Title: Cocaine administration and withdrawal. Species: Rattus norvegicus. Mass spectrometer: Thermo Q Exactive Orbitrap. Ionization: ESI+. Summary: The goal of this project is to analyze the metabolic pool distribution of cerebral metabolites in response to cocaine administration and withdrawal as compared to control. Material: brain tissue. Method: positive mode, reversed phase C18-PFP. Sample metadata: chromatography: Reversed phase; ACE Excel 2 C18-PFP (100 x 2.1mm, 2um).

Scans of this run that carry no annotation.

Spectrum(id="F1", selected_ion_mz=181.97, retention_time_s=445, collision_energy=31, peaks={163.97: 38, 163.24: 13, 136.20: 6, 135.13: 39, 134.16: 100, 133.14: 49})

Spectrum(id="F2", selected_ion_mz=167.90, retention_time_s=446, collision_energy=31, peaks={151.08: 20, 149.96: 100, 149.08: 59, 140.18: 26, 139.07: 37, 134.91: 5, 125.16: 14, 124.11: 5, 123.05: 16, 122.11: 11, 121.09: 33, 111.13: 4, 109.17: 5, 107.18: 11, 105.09: 5, 97.13: 4})

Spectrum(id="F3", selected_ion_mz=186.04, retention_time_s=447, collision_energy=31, peaks={170.09: 100, 169.11: 56, 168.28: 34, 167.06: 73, 158.17: 5, 157.10: 16, 153.11: 5, 151.15: 8, 149.14: 6, 142.99: 19, 141.03: 5, 140.10: 5, 139.13: 20, 125.09: 4, 123.11: 14, 120.11: 14, 111.14: 6, 110.09: 39, 104.09: 11, 95.00: 8, 77.11: 5})

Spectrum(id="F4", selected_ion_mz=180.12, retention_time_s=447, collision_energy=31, peaks={163.06: 100, 162.00: 47, 161.01: 12, 152.05: 9, 150.98: 39, 147.04: 6, 135.09: 23, 134.13: 82, 133.08: 67, 132.08: 7, 123.09: 4})

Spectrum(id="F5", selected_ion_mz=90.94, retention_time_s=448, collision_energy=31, peaks={73.16: 100, 72.20: 18, 62.17: 8})

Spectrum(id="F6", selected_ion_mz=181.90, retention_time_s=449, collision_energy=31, peaks={164.03: 25, 163.31: 18, 149.08: 6, 136.11: 6, 135.12: 44, 134.13: 100, 133.15: 47})

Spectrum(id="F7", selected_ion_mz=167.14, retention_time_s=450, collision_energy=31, peaks={150.16: 18, 149.07: 100, 148.22: 18, 140.08: 7, 139.09: 44, 137.96: 20, 134.96: 15, 131.09: 4, 125.17: 18, 124.16: 5, 123.07: 33, 121.11: 60, 120.11: 63, 119.43: 6, 111.15: 5, 109.17: 5, 107.10: 14, 105.18: 10, 95.07: 5})
